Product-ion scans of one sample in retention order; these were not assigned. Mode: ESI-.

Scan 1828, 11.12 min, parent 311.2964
- 311.2959 100

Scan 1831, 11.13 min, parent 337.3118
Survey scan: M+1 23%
- 337.3124 100
- 336.3276 16

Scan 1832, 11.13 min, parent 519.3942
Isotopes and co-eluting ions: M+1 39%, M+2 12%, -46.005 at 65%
- 473.3856 100
- 474.3875 32
- 163.0762 12
- 475.3806 10
- 473.1765 6
- 457.3521 5

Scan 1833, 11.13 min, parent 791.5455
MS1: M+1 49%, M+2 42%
- 791.5460 100
- 126.9047 33
- 255.2352 16
- 789.6713 14
- 228.1970 14

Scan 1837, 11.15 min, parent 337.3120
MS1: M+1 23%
- 337.3112 100
- 293.0912 14

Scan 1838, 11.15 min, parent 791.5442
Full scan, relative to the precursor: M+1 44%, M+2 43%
- 791.5426 100
- 126.9050 22

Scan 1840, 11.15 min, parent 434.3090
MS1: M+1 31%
- 337.3119 100
- 338.3166 29

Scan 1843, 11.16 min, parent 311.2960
- 311.2959 100
- 311.1632 12

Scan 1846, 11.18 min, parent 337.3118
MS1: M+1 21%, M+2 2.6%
- 337.3113 100
- 282.9839 9

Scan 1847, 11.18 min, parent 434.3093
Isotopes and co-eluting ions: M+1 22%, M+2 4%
- 312.2909 100
- 337.3069 67
- 139.0206 44

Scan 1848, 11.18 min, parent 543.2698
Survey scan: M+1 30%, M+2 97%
- 185.0612 100
- 126.9054 63
- 186.0649 24

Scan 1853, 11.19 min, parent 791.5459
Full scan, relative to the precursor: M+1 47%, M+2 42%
- 791.5439 100
- 126.9036 14
- 255.2320 10

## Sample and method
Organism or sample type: Asparagopsis taxiformis
Mass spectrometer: Bruker timsTOF
Study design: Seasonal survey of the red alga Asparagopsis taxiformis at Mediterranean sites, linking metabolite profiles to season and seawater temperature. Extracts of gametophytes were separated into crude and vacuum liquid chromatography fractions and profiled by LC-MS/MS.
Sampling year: 2022
Time: Winter
Material: gametophyte thalli
Dataset: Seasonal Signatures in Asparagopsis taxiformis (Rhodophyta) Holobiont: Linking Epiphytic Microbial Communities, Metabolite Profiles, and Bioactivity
